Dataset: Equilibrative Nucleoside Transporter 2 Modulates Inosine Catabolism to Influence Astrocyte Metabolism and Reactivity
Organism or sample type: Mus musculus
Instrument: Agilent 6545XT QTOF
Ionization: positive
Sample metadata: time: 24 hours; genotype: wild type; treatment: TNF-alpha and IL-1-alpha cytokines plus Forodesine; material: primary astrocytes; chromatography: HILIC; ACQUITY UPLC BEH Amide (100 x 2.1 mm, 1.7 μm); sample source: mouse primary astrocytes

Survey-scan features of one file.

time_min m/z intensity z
4.36 588.189 4.9e2 -
4.38 128.126 7.7e2 -
4.40 381.078 8.8e2 -
4.40 100.040 3.3e2 -
4.40 130.050 3.3e2 -
4.41 99.099 6.0e2 -
4.41 300.812 4.5e2 -
4.41 422.748 3.2e2 -
4.41 266.865 3.6e2 -
4.41 157.169 2.5e2 -
4.42 152.071 3.4e2 -
4.42 103.955 3.2e2 -
4.42 223.977 3.0e2 -
4.42 169.133 3.0e2 -
4.44 77.038 4.8e2 -
4.44 210.196 3.6e2 -
4.44 91.054 3.0e2 -
4.46 215.138 4.0e2 -
4.46 122.097 2.9e2 -
4.47 258.181 1.1e3 -
4.48 483.036 6.4e2 -
4.48 290.134 5.8e2 -
4.48 520.991 4.5e2 -
4.48 294.057 3.9e2 -
4.48 121.101 2.7e2 -
4.49 499.010 7.2e2 -
4.49 348.067 6.2e2 -
4.50 219.025 6.4e2 -
4.50 496.994 6.2e2 -
4.50 392.057 5.8e2 -
4.50 296.065 5.0e2 -
4.50 292.041 4.8e2 -
4.50 536.965 4.3e2 -
4.50 262.128 9.3e2 -
4.50 481.021 5.4e2 -
4.51 241.130 9.0e2 -
4.51 518.976 3.3e2 -
4.51 465.332 3.2e2 -
4.51 79.054 2.7e2 -
4.52 207.998 8.0e2 -
4.52 200.094 7.7e2 -
4.52 263.925 4.7e2 -
4.52 131.033 4.6e2 -
4.52 113.023 3.8e2 -
4.53 430.962 1.1e3 -
4.53 414.988 7.7e2 -
4.53 446.936 7.2e2 -
4.53 452.943 6.1e2 -
4.53 637.951 4.6e2 -
4.53 192.024 4.1e2 -
4.53 247.952 3.4e2 -
4.54 468.918 8.8e2 -
4.54 229.980 8.4e2 -
4.54 57.034 4.4e2 -
4.54 83.050 3.5e2 -
4.55 129.102 5.3e2 -
4.55 186.197 4.2e2 -
4.55 157.169 3.0e2 -
4.56 121.064 4.1e2 -
4.58 354.779 5.1e2 -
4.58 159.149 2.8e2 -
4.59 204.226 5.7e2 -
4.59 420.750 4.1e2 -
4.59 436.724 3.2e2 -
4.59 404.777 2.8e2 -
4.60 338.806 4.7e2 -
4.60 139.050 3.0e2 -
4.61 100.076 3.7e2 -
4.62 347.084 6.7e2 -
4.62 125.071 4.4e2 -
4.62 210.196 4.0e2 -
4.64 247.912 1.2e3 -
4.64 215.964 7.9e2 -
4.64 74.024 5.3e2 -
4.64 209.956 4.9e2 -
4.64 88.039 4.3e2 -
4.64 424.912 3.9e2 -
4.64 402.930 2.9e2 -
4.66 139.075 3.4e2 -
4.67 210.087 7.2e2 -
4.67 157.169 2.5e2 -
4.68 181.109 7.7e2 -
4.68 198.087 4.7e2 -
4.68 123.055 4.0e2 -
4.68 122.096 3.5e2 -
4.68 184.180 3.1e2 -
4.69 78.985 3.2e2 -
4.70 116.071 1.4e3 -
4.70 82.065 1.0e3 -
4.70 73.085 8.0e2 -
4.70 245.113 8.1e2 -
4.70 156.102 6.9e2 -
4.70 162.076 4.7e2 -
4.70 59.061 2.9e2 -
4.71 112.076 3.7e2 -
4.72 70.065 6.8e2 -
4.73 91.054 5.0e2 -
4.73 436.724 3.4e2 -
4.75 98.975 7.3e2 -
4.75 354.779 5.7e2 -
4.75 178.873 1.0e3 -
4.75 121.064 3.8e2 -
4.75 165.054 3.1e2 -
4.75 100.076 2.7e2 -
4.76 145.061 4.2e2 -
4.76 465.333 2.6e2 -
4.77 420.751 5.3e2 -
4.77 251.982 3.0e2 -
4.78 298.813 8.3e2 -
4.78 130.050 5.2e2 -
4.78 56.049 4.0e2 -
4.78 102.055 3.1e2 -
4.79 404.776 4.8e2 -
4.79 120.065 4.8e2 -
4.79 124.076 3.6e2 -
4.79 314.786 3.4e2 -
4.80 249.108 3.9e2 -
4.82 113.060 3.5e2 -
4.83 156.149 6.0e2 -
4.83 99.044 3.6e2 -
4.83 210.195 3.4e2 -
4.84 346.047 9.6e2 -
4.84 330.072 4.9e2 -
4.85 308.091 7.1e2 -
4.85 447.984 4.5e2 -
4.85 213.207 4.2e2 -
4.85 123.055 3.6e2 -
4.85 100.112 3.5e2 -
4.85 436.137 6.7e2 -
4.85 261.174 6.5e2 -
4.85 109.076 5.0e2 -
4.85 109.101 3.4e2 -
4.86 180.882 4.8e2 -
4.86 196.856 4.6e2 -
4.87 137.097 2.9e2 -
4.88 296.116 3.3e2 -
4.89 139.095 2.9e2 -
4.90 147.169 7.0e2 -
4.90 210.196 2.8e2 -
4.91 282.839 7.1e2 -
4.92 286.212 4.7e2 -
4.92 165.054 3.2e2 -
4.93 471.103 3.9e2 -
4.93 288.288 3.5e2 -
4.93 436.724 3.4e2 -
4.93 251.982 2.9e2 -
4.94 142.142 6.7e2 -
4.94 246.181 3.1e2 -
4.94 99.044 2.7e2 -
4.94 128.953 2.6e2 -
4.95 560.077 4.2e2 -
4.95 465.332 3.0e2 -
4.95 322.831 5.9e2 -
4.95 153.091 3.7e2 -
4.97 338.805 6.9e2 -
4.98 162.899 7.1e2 -
5.00 125.107 1.3e3 -
5.01 426.047 8.0e2 -
5.01 386.025 6.7e2 -
5.01 370.052 4.9e2 -
5.01 75.092 4.2e2 -
5.01 119.035 3.7e2 -
5.01 210.195 3.0e2 -
5.02 468.094 7.7e2 -
5.02 408.008 4.7e2 -
5.02 122.097 4.3e2 -
5.02 165.054 2.5e2 -
5.03 110.096 1.1e3 -
5.03 157.169 4.7e2 -
5.03 152.070 3.8e2 -
5.03 112.076 3.5e2 -
5.03 423.981 3.5e2 -
5.04 200.094 1.0e3 -
5.04 82.914 6.5e2 -
5.05 144.927 1.3e3 -
5.05 109.101 4.7e2 -
5.05 103.086 2.9e2 -
5.07 111.080 4.7e2 -
5.07 578.240 4.1e2 -
5.07 140.126 4.0e2 -
5.07 143.117 3.5e2 -
5.07 139.094 3.0e2 -
5.08 55.054 5.4e2 -
5.08 322.259 3.9e2 -
5.09 138.066 6.6e2 -
5.09 320.218 4.7e2 -
5.10 705.979 4.7e2 -
5.10 156.077 2.8e2 -
5.10 668.024 1.1e3 -
5.10 123.055 8.5e2 -
5.10 683.999 7.4e2 -
5.10 437.302 6.2e2 -
5.10 466.131 6.2e2 -
5.10 113.060 4.3e2 -
5.10 402.097 3.6e2 -
5.11 375.097 1.2e3 -
5.11 186.076 6.3e2 -
5.11 78.985 5.8e2 -
5.11 429.239 4.9e2 -
5.11 446.134 4.7e2 -
5.11 702.069 4.4e2 -
5.11 652.050 3.8e2 -
5.11 465.332 3.2e2 -
5.12 258.110 1.3e3 -
5.12 399.346 5.4e2 -
5.12 463.317 4.5e2 -
5.12 99.044 4.1e2 -
5.12 102.055 3.7e2 -
5.12 182.081 3.4e2 -
5.12 155.070 3.2e2 -
5.13 212.841 8.4e2 -
5.13 139.075 5.9e2 -
5.13 104.071 5.8e2 -
5.14 196.868 7.6e2 -
5.15 99.081 1.3e3 -
5.15 121.101 4.4e2 -
5.15 335.074 5.1e2 -
5.15 79.054 4.4e2 -
5.16 210.196 4.2e2 -
5.17 58.065 1.1e3 -
5.17 108.080 4.4e2 -
5.17 195.137 3.6e2 -
5.17 322.831 3.2e2 -
5.17 137.096 3.2e2 -
5.17 251.981 2.9e2 -
5.18 144.927 1.1e3 -
5.18 282.838 6.5e2 -
5.18 266.865 4.5e2 -
5.18 162.899 4.2e2 -
5.18 140.126 3.9e2 -
5.18 75.092 3.4e2 -
5.18 105.954 2.6e2 -
5.19 159.168 8.2e2 -
5.19 103.955 7.1e2 -
5.19 178.873 5.2e2 -
5.19 338.805 4.7e2 -
5.19 404.776 4.5e2 -
5.19 420.749 3.3e2 -
5.20 94.930 3.4e2 -
5.21 549.052 3.8e2 -
5.22 511.095 1.0e3 -
5.22 400.953 6.6e2 -
5.22 347.024 4.9e2 -
5.23 112.051 1.2e3 -
5.23 527.069 1.0e3 -
5.23 325.043 5.7e2 -
5.24 100.076 3.5e2 -
5.24 165.054 3.2e2 -
5.25 170.057 1.3e3 -
5.25 375.098 1.3e3 -
5.25 184.073 5.7e2 -
5.25 490.225 4.9e2 -
5.25 154.059 4.1e2 -
5.25 182.081 3.9e2 -
5.25 154.086 2.6e2 -
5.25 389.901 2.6e2 -
5.26 234.025 1.2e3 -
5.26 461.034 1.0e3 -
5.26 634.113 8.9e2 -
5.26 194.033 8.0e2 -
5.26 446.135 6.2e2 -
5.26 656.095 5.9e2 -
5.26 98.001 5.7e2 -
5.26 672.068 5.7e2 -
5.26 269.944 4.8e2 -
5.26 314.056 3.8e2 -
5.26 253.971 3.7e2 -
5.26 483.016 3.3e2 -
5.27 170.033 5.1e2 -
5.27 402.097 3.9e2 -
5.27 137.097 3.6e2 -
5.27 127.075 3.0e2 -
5.28 298.096 1.4e3 -
5.28 564.081 1.0e3 -
5.28 116.107 1.0e3 -
5.28 59.060 6.1e2 -
5.28 196.877 6.1e2 -
5.28 101.060 3.9e2 -
5.28 155.069 2.8e2 -
5.28 275.952 2.8e2 -
5.29 548.108 7.2e2 -
5.29 102.055 5.2e2 -
5.29 212.851 4.4e2 -
5.29 264.089 4.3e2 -
5.30 465.333 3.3e2 -
5.30 107.086 3.0e2 -
5.30 176.875 1.1e3 -
5.30 157.169 4.2e2 -
5.30 261.174 3.3e2 -
5.30 425.362 3.0e2 -
5.30 178.873 2.7e2 -
5.31 144.927 6.0e2 -
5.31 125.071 3.7e2 -
5.31 186.197 3.4e2 -
5.31 427.377 3.2e2 -
5.31 237.195 2.6e2 -
5.32 346.041 6.1e2 -
5.32 362.015 5.1e2 -
5.32 128.070 3.3e2 -
5.33 112.051 1.1e3 -
5.33 447.066 9.8e2 -
5.33 359.123 4.7e2 -
5.33 119.088 2.6e2 -
5.34 697.100 9.7e2 -
5.34 735.055 6.4e2 -
5.34 468.928 3.8e2 -
5.34 108.081 3.3e2 -
5.35 424.965 1.2e3 -
5.35 446.947 8.0e2 -
5.35 86.060 7.4e2 -
5.35 393.017 6.6e2 -
5.35 719.081 5.2e2 -
5.35 110.035 4.1e2 -
5.35 757.035 4.1e2 -
5.35 462.920 3.5e2 -
5.35 116.071 7.1e2 -
5.35 430.973 6.3e2 -
5.35 122.081 5.4e2 -
5.35 115.076 3.1e2 -
5.36 282.100 8.4e2 -
5.36 109.064 4.3e2 -
5.37 169.086 4.0e2 -
5.37 103.086 3.7e2 -
5.37 127.075 3.1e2 -
5.38 201.102 6.2e2 -
5.38 123.055 3.4e2 -
5.38 139.095 3.0e2 -
5.39 167.107 6.6e2 -
5.39 139.051 4.8e2 -
5.39 165.054 3.1e2 -
5.39 153.091 2.9e2 -
5.40 294.853 7.8e2 -
5.40 278.880 6.3e2 -
5.40 103.955 5.0e2 -
5.40 152.070 4.0e2 -
5.40 174.896 1.1e3 -
5.40 158.922 8.0e2 -
5.40 142.947 5.5e2 -
5.40 250.986 3.6e2 -
5.42 454.815 4.3e2 -
5.44 280.963 8.4e2 -
5.44 400.900 5.8e2 -
5.45 416.859 7.3e2 -
5.45 120.966 6.3e2 -
5.45 196.962 3.5e2 -
5.45 80.974 3.0e2 -
5.46 136.940 3.0e2 -
5.47 465.991 1.4e3 -
5.47 348.070 4.3e2 -
5.48 450.017 9.0e2 -
5.48 256.899 4.0e2 -
5.48 302.923 4.0e2 -
5.51 324.059 4.1e2 -
5.54 113.060 3.7e2 -
5.55 305.027 9.3e2 -
5.55 283.045 5.9e2 -
5.55 321.000 5.4e2 -
5.55 109.101 4.4e2 -
5.55 137.097 2.8e2 -
5.55 164.008 1.3e3 -
5.55 299.940 4.3e2 -
5.55 532.185 3.7e2 -
5.56 185.990 4.8e2 -
5.56 342.981 3.2e2 -
5.57 201.963 1.0e3 -
5.57 217.938 8.8e2 -
5.58 99.044 4.8e2 -
5.60 93.070 7.1e2 -
5.60 84.045 6.8e2 -
5.60 109.064 5.2e2 -
5.60 153.091 3.7e2 -
5.60 165.054 3.5e2 -
5.60 129.102 2.8e2 -
5.60 223.977 1.1e3 -
5.60 127.075 4.4e2 -
5.61 399.346 5.4e2 -
5.61 121.101 4.4e2 -
5.61 115.076 3.8e2 -
5.62 346.126 5.8e2 -
5.62 167.107 5.3e2 -
5.62 121.064 4.0e2 -
5.62 123.055 3.4e2 -
5.62 155.070 3.4e2 -
5.63 111.080 5.2e2 -
5.63 130.050 3.9e2 -
5.63 425.362 3.9e2 -
5.63 250.987 3.5e2 -
5.64 138.066 5.3e2 -
5.64 251.982 4.8e2 -
5.64 427.377 4.5e2 -
5.64 107.086 4.4e2 -
5.64 110.071 6.1e2 -
5.64 139.075 4.3e2 -
5.64 169.086 3.9e2 -
5.64 414.812 3.4e2 -
5.64 310.828 3.2e2 -
5.65 201.102 8.6e2 -
5.65 278.880 5.7e2 -
5.65 86.060 5.5e2 -
5.65 196.877 5.4e2 -
